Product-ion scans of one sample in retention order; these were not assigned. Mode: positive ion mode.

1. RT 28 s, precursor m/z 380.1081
strong (>30%): 200.044 203.052
medium (5-30%): 146.023 155.029 161.028 164.033 170.034 182.034 191.039 209.049
weak (<5%): 149.028 189.007 201.047 219.018

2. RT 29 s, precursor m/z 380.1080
strong (>30%): 191.039 200.045 203.053
medium (5-30%): 146.024 155.028 161.029 164.034 170.033 182.034 209.048
weak (<5%): 189.007 219.018

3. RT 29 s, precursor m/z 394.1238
strong (>30%): 191.039 200.045 214.059
medium (5-30%): 119.018 128.025 146.024 155.029 158.998 161.029 164.035 170.032 170.997 177.009 182.034 189.008 203.050 209.049 215.088 231.080
weak (<5%): 97.031 140.068 201.005 219.017 279.042 304.095

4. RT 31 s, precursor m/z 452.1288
strong (>30%): 275.111
medium (5-30%): 203.054 272.066 276.114 281.070
weak (<5%): 191.039

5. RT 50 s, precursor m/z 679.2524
strong (>30%): 337.104 365.137
medium (5-30%): 281.078 338.108 366.137 622.023
weak (<5%): 203.050 367.140

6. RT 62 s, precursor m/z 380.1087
strong (>30%): 200.044 203.053
medium (5-30%): 191.040

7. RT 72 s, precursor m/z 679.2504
strong (>30%): 337.107 365.136
medium (5-30%): 338.109 366.140 622.027

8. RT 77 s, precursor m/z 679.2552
strong (>30%): 337.105 365.136
medium (5-30%): 203.049 281.071 338.105 366.140 622.028
weak (<5%): 200.042

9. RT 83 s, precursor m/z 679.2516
strong (>30%): 337.105 365.136
medium (5-30%): 338.110 366.139 622.025

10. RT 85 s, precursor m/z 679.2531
strong (>30%): 337.106 365.137
medium (5-30%): 338.108 366.140 622.027

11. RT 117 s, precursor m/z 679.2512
strong (>30%): 337.104 365.136
medium (5-30%): 338.105 366.141 622.017

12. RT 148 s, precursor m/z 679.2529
strong (>30%): 337.107 365.135
medium (5-30%): 338.105 366.137
weak (<5%): 367.144

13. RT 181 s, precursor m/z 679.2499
strong (>30%): 337.105 365.136
medium (5-30%): 338.112 366.137

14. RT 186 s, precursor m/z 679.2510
strong (>30%): 337.105 365.137
medium (5-30%): 338.108 366.140

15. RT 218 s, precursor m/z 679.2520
strong (>30%): 337.105 365.135
medium (5-30%): 338.104 366.139 622.032

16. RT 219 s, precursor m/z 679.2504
strong (>30%): 337.106 365.136
medium (5-30%): 338.108 366.141 367.140 622.033

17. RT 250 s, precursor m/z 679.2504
strong (>30%): 337.106 365.137
medium (5-30%): 338.101 366.142
weak (<5%): 622.024

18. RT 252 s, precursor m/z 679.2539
strong (>30%): 337.106 365.137
medium (5-30%): 338.107 366.140

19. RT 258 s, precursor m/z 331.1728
strong (>30%): 149.060
medium (5-30%): 105.034 150.063 331.173

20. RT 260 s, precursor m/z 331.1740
strong (>30%): 149.060
medium (5-30%): 105.035 150.064

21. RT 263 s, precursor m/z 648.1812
strong (>30%): 333.063 337.105
medium (5-30%): 338.107
weak (<5%): 334.067

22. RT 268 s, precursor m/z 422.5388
strong (>30%): 98.975 131.002 149.011 162.979
medium (5-30%): 116.984 173.017

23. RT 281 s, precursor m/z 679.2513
strong (>30%): 337.104 365.136
medium (5-30%): 338.111 366.139 622.027

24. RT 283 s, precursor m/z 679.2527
strong (>30%): 337.105 365.136
medium (5-30%): 338.107 366.139
weak (<5%): 622.027

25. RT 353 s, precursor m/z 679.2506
strong (>30%): 337.106 365.136
medium (5-30%): 338.109 366.141
weak (<5%): 367.144

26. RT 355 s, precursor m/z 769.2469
strong (>30%): 337.105 455.132
medium (5-30%): 338.109 425.085 440.107 456.136

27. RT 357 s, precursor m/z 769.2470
strong (>30%): 337.105 455.132
medium (5-30%): 338.109 425.084 440.108 456.134

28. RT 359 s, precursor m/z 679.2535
strong (>30%): 337.106 365.136
medium (5-30%): 338.111 366.140

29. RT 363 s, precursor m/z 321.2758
strong (>30%): 209.151
medium (5-30%): 127.071 210.157 321.277

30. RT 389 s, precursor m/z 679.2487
strong (>30%): 337.104 365.137
medium (5-30%): 338.107 366.140

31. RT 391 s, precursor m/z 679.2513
strong (>30%): 337.105 365.137
medium (5-30%): 338.106 366.139

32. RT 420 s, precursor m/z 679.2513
strong (>30%): 337.106 365.136
medium (5-30%): 338.110 366.141

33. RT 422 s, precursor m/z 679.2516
strong (>30%): 337.104 365.136
medium (5-30%): 338.111 366.138

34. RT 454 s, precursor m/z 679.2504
strong (>30%): 337.104 365.137
medium (5-30%): 338.109 366.140
weak (<5%): 203.052

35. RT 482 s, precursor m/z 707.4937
strong (>30%): 707.492
medium (5-30%): 365.134
weak (<5%): 337.101 366.144

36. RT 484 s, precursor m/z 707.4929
strong (>30%): 707.492
medium (5-30%): 365.136
weak (<5%): 337.103 366.139

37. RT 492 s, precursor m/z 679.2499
strong (>30%): 337.107 365.137
medium (5-30%): 203.053 338.107 366.139

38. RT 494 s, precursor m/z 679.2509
strong (>30%): 337.105 365.137
medium (5-30%): 203.053 338.109 366.140 367.144

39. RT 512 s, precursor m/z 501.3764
strong (>30%): 501.376
medium (5-30%): 203.054
weak (<5%): 375.103

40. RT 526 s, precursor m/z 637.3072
strong (>30%): 393.087 525.181 581.244 582.248 637.304
medium (5-30%): 337.024 337.107 394.092 526.181
weak (<5%): 239.049 469.114 583.253

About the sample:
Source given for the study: food fermentation metagenome
Mass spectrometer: maXis
Preparation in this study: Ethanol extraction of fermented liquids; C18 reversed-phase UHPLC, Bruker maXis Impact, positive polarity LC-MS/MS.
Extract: ethanol
Method: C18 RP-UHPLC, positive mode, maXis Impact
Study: GFOP - Food - Plate3 fermentedLQ
Repository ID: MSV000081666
